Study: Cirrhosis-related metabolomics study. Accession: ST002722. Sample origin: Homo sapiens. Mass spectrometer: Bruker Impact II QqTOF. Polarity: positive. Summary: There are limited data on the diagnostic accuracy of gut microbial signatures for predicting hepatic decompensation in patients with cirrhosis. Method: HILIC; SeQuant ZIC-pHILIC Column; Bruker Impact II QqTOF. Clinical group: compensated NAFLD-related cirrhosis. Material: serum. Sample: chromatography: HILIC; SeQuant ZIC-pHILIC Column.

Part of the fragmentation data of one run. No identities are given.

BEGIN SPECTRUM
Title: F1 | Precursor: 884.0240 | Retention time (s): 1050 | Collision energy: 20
mz           Rel. Int.
186.9961     5
268.9983     34
350.9999     8
433.0056     57
434.0085     5
515.0083     100
516.0114     15
597.0112     42
598.0148     5
679.0153     35
680.0149     6
761.0173     27
762.0192     6
843.0187     27
844.0267     5
END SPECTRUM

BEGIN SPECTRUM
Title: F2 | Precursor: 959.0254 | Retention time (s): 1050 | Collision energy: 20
mz           Rel. Int.
268.9977     36
433.0070     47
500.9887     25
515.0082     100
516.0120     12
582.9926     11
597.0102     37
664.9963     17
679.0153     39
747.0002     17
761.0177     25
829.0066     17
843.0190     33
911.0141     17
959.0193     12
END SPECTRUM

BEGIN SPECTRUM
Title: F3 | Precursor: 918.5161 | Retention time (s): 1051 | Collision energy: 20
mz           Rel. Int.
268.9974     39
351.0010     10
418.9897     10
433.0036     62
434.0097     7
500.9912     23
515.0071     100
516.0123     16
582.9958     13
597.0119     36
598.0170     8
664.9968     13
679.0140     39
747.0038     13
761.0158     31
829.0060     18
843.0181     26
911.0045     8
END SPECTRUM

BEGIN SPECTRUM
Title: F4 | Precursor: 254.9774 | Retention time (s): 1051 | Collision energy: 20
mz           Rel. Int.
90.9768      24
104.9926     100
172.9792     4
186.9944     5
END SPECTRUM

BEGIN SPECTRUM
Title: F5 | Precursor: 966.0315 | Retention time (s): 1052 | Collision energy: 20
mz           Rel. Int.
268.9982     27
350.9946     7
433.0051     55
434.0114     9
515.0088     100
516.0115     19
597.0112     59
598.0183     12
679.0142     45
680.0201     9
761.0172     36
762.0167     9
843.0238     38
844.0198     13
925.0212     27
926.0356     8
966.0255     8
END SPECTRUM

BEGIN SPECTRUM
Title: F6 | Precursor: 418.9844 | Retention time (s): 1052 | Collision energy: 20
mz           Rel. Int.
90.9768      8
104.9924     100
172.9788     9
186.9946     51
254.9826     27
255.9869     2
268.9977     43
269.9983     2
END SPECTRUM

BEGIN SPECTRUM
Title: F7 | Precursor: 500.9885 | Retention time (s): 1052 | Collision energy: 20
mz           Rel. Int.
90.9763      3
104.9922     54
172.9791     9
186.9948     79
187.9984     4
254.9828     40
255.9863     3
268.9979     100
270.0003     5
336.9853     7
351.0021     9
418.9891     30
419.9945     3
433.0058     16
500.9929     6
END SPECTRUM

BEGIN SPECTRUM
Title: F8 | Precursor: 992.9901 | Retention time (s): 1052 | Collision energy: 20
mz           Rel. Int.
268.9972     21
433.0042     42
500.9925     47
515.0090     100
582.9987     23
597.0105     41
665.0021     51
679.0164     63
746.9973     33
829.0011     49
843.0144     27
END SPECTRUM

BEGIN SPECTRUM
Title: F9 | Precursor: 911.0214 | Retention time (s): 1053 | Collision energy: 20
mz           Rel. Int.
268.9971     43
418.9876     20
433.0053     66
500.9907     55
515.0078     100
516.0138     16
582.9947     35
597.0106     42
665.0003     24
679.0143     29
747.0036     39
761.0186     14
829.0111     25
END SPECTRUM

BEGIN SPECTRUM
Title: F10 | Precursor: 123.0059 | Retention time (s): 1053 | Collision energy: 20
mz           Rel. Int.
81.0313      100
END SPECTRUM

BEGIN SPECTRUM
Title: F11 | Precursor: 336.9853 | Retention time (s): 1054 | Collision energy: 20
mz           Rel. Int.
90.9768      14
104.9926     100
105.9964     2
172.9797     11
186.9949     33
254.9819     17
268.9976     11
END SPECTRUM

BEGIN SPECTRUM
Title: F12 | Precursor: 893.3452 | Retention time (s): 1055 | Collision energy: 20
mz           Rel. Int.
268.9980     61
433.0059     67
434.0042     13
515.0076     100
516.0135     16
597.0120     31
679.0120     35
761.0088     18
843.0220     29
END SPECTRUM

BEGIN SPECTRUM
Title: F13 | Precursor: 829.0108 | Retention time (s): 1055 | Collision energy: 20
mz           Rel. Int.
268.9989     41
350.9999     15
418.9914     24
433.0058     61
434.0104     6
500.9915     55
501.9957     8
515.0095     100
516.0163     11
582.9928     15
597.0145     12
665.0010     38
666.0061     7
679.0110     19
746.9980     13
829.0053     44
END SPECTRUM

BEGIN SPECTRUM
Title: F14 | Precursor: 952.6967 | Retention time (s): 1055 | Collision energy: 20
mz           Rel. Int.
268.9977     48
433.0046     58
515.0080     100
597.0108     42
679.0165     42
761.0159     26
843.0249     29
END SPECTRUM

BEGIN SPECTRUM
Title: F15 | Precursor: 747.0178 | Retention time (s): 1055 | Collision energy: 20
mz           Rel. Int.
104.9930     7
186.9950     8
254.9827     20
268.9980     100
336.9848     6
351.0024     18
418.9898     47
433.0047     84
434.0098     10
500.9933     45
501.9966     6
515.0071     54
516.0059     8
582.9955     50
583.9982     9
597.0135     30
598.0125     6
664.9990     20
END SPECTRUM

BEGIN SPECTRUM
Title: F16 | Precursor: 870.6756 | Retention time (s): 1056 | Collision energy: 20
mz           Rel. Int.
186.9960     10
268.9978     63
351.0021     10
418.9908     10
433.0044     69
434.0104     11
500.9905     16
515.0082     100
516.0164     16
597.0104     34
598.0142     10
679.0123     32
761.0184     19
843.0161     23
END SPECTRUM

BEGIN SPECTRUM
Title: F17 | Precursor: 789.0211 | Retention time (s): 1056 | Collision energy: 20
mz           Rel. Int.
104.9921     10
186.9945     15
268.9979     100
351.0026     18
418.9901     13
433.0055     96
434.0107     14
500.9912     23
515.0088     95
516.0147     16
582.9989     10
597.0139     26
679.0140     29
761.0190     15
END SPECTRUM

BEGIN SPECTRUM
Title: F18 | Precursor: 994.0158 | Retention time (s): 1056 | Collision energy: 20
mz           Rel. Int.
268.9988     21
433.0053     37
500.9901     31
515.0114     100
516.0154     13
583.0035     18
597.0152     33
664.9995     41
679.0110     39
746.9985     18
761.0165     23
829.0036     35
843.0248     29
911.0098     16
994.0199     18
END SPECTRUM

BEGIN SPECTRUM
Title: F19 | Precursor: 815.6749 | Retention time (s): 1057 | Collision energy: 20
mz           Rel. Int.
186.9969     11
268.9977     79
351.0009     13
433.0026     61
434.0092     12
500.9937     18
515.0077     100
516.0193     13
597.0120     36
679.0148     33
761.0104     15
END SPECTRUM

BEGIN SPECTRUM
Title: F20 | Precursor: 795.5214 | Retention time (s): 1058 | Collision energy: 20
mz           Rel. Int.
104.9926     7
186.9942     10
254.9820     13
268.9975     81
270.0006     10
351.0023     17
418.9903     18
433.0056     85
434.0090     7
500.9899     34
515.0075     100
516.0120     18
582.9943     19
597.0108     40
665.0029     15
679.0140     16
747.0012     12
761.0124     12
END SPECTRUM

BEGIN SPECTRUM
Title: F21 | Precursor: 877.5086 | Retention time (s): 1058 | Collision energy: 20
mz           Rel. Int.
268.9980     41
351.0044     10
418.9879     12
433.0051     69
500.9947     18
515.0084     100
516.0120     18
582.9946     7
597.0104     32
665.0023     12
679.0123     31
746.9999     11
761.0195     23
829.0067     14
843.0183     15
END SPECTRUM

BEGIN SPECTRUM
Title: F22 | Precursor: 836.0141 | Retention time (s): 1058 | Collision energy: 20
mz           Rel. Int.
186.9940     10
254.9834     8
268.9981     65
351.0010     14
418.9917     12
433.0041     72
500.9906     29
515.0075     100
516.0103     16
582.9951     11
597.0107     26
598.0128     6
664.9988     17
679.0146     24
680.0144     6
747.0005     9
761.0220     14
829.0070     12
END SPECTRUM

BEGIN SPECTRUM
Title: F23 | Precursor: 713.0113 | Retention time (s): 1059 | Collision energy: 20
mz           Rel. Int.
104.9923     9
186.9957     20
254.9833     13
268.9986     100
270.0018     7
351.0019     16
418.9900     21
433.0054     84
434.0083     7
500.9924     31
515.0081     77
516.0135     13
517.0110     4
582.9940     12
597.0128     17
664.9995     8
679.0180     11
END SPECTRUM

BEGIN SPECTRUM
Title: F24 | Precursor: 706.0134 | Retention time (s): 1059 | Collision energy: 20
mz           Rel. Int.
104.9924     12
186.9946     20
254.9831     10
268.9975     100
351.0031     12
418.9879     12
433.0054     60
434.0102     10
500.9962     18
515.0096     67
516.0145     10
597.0114     16
679.0142     13
END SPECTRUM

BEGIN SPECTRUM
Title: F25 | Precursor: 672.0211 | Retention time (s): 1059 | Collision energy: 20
mz           Rel. Int.
104.9930     14
186.9948     24
254.9819     13
268.9983     100
270.0021     10
336.9850     4
351.0029     15
418.9900     15
433.0054     63
434.0087     6
500.9920     25
501.9954     3
515.0087     54
516.0110     7
582.9951     8
597.0120     10
598.0090     3
664.9970     10
END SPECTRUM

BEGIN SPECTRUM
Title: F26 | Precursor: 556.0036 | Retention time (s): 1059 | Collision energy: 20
mz           Rel. Int.
104.9925     41
186.9947     48
187.9971     3
268.9979     100
270.0009     7
351.0023     9
433.0053     38
434.0080     4
515.0082     30
516.0085     5
END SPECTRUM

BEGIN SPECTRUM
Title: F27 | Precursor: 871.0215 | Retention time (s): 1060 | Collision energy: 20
mz           Rel. Int.
268.9980     52
350.9997     10
433.0057     71
500.9914     16
515.0090     100
516.0089     20
597.0076     32
679.0123     27
747.0047     11
761.0169     18
843.0161     19
END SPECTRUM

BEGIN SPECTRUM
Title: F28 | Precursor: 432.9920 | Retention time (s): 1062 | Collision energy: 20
mz           Rel. Int.
104.9925     100
105.9960     2
186.9949     58
187.9984     3
268.9980     59
270.0013     3
END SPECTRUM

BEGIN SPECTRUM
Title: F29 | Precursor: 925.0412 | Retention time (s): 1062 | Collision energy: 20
mz           Rel. Int.
186.9973     2
268.9984     18
351.0038     5
433.0052     52
434.0075     7
515.0083     100
516.0113     12
517.0158     3
597.0119     52
598.0155     8
679.0134     35
680.0193     7
761.0139     28
762.0204     6
843.0214     22
844.0252     6
END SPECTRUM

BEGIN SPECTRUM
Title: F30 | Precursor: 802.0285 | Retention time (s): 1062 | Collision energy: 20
mz           Rel. Int.
186.9949     6
268.9979     53
270.0012     3
351.0019     9
433.0056     65
434.0090     8
515.0092     100
516.0126     13
517.0150     3
597.0122     37
598.0182     7
679.0143     24
680.0226     4
761.0197     16
762.0156     4
END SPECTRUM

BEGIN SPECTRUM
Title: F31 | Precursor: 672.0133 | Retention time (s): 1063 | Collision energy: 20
mz           Rel. Int.
104.9925     13
186.9949     19
254.9828     13
268.9979     100
270.0013     9
336.9867     4
351.0004     17
418.9904     16
433.0056     61
434.0076     8
500.9920     21
502.0000     3
515.0089     52
516.0099     6
582.9936     7
597.0106     10
664.9990     9
END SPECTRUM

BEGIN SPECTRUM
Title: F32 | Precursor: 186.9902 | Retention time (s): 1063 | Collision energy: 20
mz           Rel. Int.
104.9926     100
105.9961     2
END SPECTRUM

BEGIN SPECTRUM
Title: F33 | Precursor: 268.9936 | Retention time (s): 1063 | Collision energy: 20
mz           Rel. Int.
104.9926     100
105.9960     2
186.9951     9
END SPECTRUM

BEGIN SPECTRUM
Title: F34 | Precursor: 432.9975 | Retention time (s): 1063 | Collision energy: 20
mz           Rel. Int.
104.9925     100
105.9959     2
186.9949     56
187.9988     2
268.9981     58
270.0016     3
END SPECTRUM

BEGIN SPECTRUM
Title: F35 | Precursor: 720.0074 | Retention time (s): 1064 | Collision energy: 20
mz           Rel. Int.
104.9926     10
186.9948     19
268.9979     100
270.0005     6
351.0009     17
433.0046     89
434.0089     9
435.0133     3
515.0084     94
516.0137     13
517.0107     4
597.0137     27
598.0165     5
679.0153     16
680.0168     4
END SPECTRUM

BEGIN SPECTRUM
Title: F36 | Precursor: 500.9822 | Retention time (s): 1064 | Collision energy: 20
mz           Rel. Int.
90.9763      4
104.9923     64
105.9952     3
172.9800     10
186.9947     78
187.9986     5
254.9820     40
255.9836     2
268.9978     100
270.0020     7
336.9837     6
351.0007     11
418.9884     40
419.9940     4
433.0043     21
434.0090     2
END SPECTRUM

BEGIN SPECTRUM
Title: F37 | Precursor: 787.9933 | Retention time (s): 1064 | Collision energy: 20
mz           Rel. Int.
268.9975     90
351.0001     19
418.9883     20
433.0050     84
434.0110     15
500.9938     26
515.0096     100
516.0159     18
582.9953     14
597.0123     29
679.0161     24
761.0193     13
END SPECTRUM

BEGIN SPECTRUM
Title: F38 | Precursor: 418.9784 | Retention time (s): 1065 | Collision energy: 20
mz           Rel. Int.
90.9770      10
104.9927     100
105.9963     2
172.9797     10
186.9953     49
187.9972     2
254.9825     31
255.9868     2
268.9983     40
270.0016     3
END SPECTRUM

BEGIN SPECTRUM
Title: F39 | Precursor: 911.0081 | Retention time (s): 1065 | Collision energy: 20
mz           Rel. Int.
268.9977     35
418.9878     20
433.0049     44
500.9890     43
515.0093     100
516.0138     15
582.9960     27
597.0149     35
664.9985     32
679.0109     22
746.9966     29
828.9995     18
911.0115     37
END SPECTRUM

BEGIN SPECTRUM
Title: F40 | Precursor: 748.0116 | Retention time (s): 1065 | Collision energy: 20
mz           Rel. Int.
186.9963     10
254.9822     25
268.9971     100
270.0017     5
351.0013     19
418.9895     43
419.9925     6
433.0049     84
434.0081     10
500.9926     36
501.9955     6
515.0090     53
516.0136     6
582.9960     48
584.0004     7
597.0097     23
664.9971     16
679.0172     9
END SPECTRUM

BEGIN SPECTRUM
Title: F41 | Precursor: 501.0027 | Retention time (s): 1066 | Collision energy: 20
mz           Rel. Int.
90.9757      3
104.9925     61
172.9792     11
186.9951     78
187.9994     4
254.9820     48
255.9886     2
268.9980     100
270.0006     8
336.9862     8
351.0020     11
418.9897     34
419.9909     3
433.0050     17
END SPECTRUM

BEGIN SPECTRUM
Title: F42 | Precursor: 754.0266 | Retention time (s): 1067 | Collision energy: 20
mz           Rel. Int.
104.9926     8
186.9947     14
254.9829     9
268.9984     93
269.9999     5
351.0016     20
418.9901     18
433.0053     81
434.0074     9
500.9918     31
515.0092     100
516.0128     15
582.9970     11
597.0145     23
664.9959     12
679.0141     16
747.0005     7
END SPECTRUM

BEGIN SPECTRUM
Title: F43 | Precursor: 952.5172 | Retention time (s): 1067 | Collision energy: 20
mz           Rel. Int.
268.9970     38
433.0057     40
515.0044     100
597.0151     42
679.0138     37
761.0162     28
829.0024     25
END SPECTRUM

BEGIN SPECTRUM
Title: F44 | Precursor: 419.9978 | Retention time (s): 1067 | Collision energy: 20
mz           Rel. Int.
90.9767      9
104.9926     100
172.9790     10
186.9949     51
187.9989     3
254.9827     29
255.9850     3
268.9983     41
270.0009     4
END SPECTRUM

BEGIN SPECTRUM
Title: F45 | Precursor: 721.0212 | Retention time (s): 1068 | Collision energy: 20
mz           Rel. Int.
104.9928     8
186.9947     18
268.9981     100
270.0006     6
351.0026     12
433.0056     81
434.0095     9
435.0134     3
515.0083     87
516.0149     12
517.0123     4
597.0118     21
598.0173     5
679.0149     15
680.0239     3
END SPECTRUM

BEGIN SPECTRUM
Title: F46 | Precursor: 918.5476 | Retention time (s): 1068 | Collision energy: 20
mz           Rel. Int.
268.9972     42
433.0041     63
500.9916     24
515.0089     100
516.0098     19
582.9962     15
597.0159     33
664.9991     10
679.0151     36
761.0161     19
829.0136     14
843.0193     22
END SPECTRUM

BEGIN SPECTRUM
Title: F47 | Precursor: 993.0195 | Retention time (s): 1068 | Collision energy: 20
mz           Rel. Int.
268.9983     28
433.0030     45
500.9947     49
515.0093     100
582.9993     25
597.0095     43
664.9998     68
679.0197     53
746.9927     34
761.0197     24
829.0024     53
843.0142     28
993.0080     68
END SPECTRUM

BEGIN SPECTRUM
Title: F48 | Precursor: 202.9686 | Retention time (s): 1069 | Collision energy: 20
mz           Rel. Int.
104.9924     100
END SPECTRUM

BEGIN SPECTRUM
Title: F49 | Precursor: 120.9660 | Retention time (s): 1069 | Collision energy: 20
mz           Rel. Int.
81.0315      100
END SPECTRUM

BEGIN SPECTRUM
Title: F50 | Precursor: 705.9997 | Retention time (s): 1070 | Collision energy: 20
mz           Rel. Int.
104.9921     20
186.9957     16
254.9833     25
268.9985     100
351.0007     20
418.9893     27
433.0049     60
500.9925     20
515.0080     66
597.0129     18
679.0028     16
END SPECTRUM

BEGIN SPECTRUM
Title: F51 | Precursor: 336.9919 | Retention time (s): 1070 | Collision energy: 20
mz           Rel. Int.
90.9768      14
104.9925     100
105.9961     2
172.9789     13
186.9953     34
188.0003     3
254.9833     17
268.9972     9
END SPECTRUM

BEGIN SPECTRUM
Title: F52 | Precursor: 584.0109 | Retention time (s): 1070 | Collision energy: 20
mz           Rel. Int.
104.9929     21
172.9791     5
186.9951     38
254.9824     36
268.9984     100
270.0039     7
336.9842     4
351.0007     6
418.9890     33
419.9919     4
433.0063     29
434.0082     4
500.9919     24
502.0000     5
515.0087     12
END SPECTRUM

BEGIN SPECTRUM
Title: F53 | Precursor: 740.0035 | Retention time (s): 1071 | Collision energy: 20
mz           Rel. Int.
268.9972     100
515.0096     66
END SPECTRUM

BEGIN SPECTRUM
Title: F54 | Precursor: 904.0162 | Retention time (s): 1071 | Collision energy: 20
mz           Rel. Int.
268.9998     82
515.0076     100
END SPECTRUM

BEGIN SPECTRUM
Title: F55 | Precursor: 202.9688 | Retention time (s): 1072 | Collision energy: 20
mz           Rel. Int.
104.9926     100
END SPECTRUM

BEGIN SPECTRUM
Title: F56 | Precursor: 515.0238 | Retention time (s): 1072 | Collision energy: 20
mz           Rel. Int.
104.9924     49
186.9948     76
187.9987     3
268.9980     100
270.0016     7
351.0021     11
433.0053     37
434.0099     4
END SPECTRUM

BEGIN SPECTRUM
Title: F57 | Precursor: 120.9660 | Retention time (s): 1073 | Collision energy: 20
mz           Rel. Int.
81.0310      100
END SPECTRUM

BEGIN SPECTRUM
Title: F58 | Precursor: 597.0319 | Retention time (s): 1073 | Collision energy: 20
mz           Rel. Int.
104.9926     18
186.9951     33
268.9982     100
270.0016     7
351.0019     7
433.0049     48
434.0099     6
515.0092     37
516.0128     5
END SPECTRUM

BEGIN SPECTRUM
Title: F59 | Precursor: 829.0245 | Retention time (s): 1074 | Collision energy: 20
mz           Rel. Int.
268.9985     35
351.0050     19
418.9898     25
433.0040     77
500.9927     55
501.9949     11
515.0075     100
516.0118     14
582.9938     17
597.0107     17
665.0013     36
679.0142     17
746.9997     11
END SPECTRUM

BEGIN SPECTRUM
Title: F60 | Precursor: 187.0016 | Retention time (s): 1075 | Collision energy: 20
mz           Rel. Int.
104.9926     100
105.9960     2
END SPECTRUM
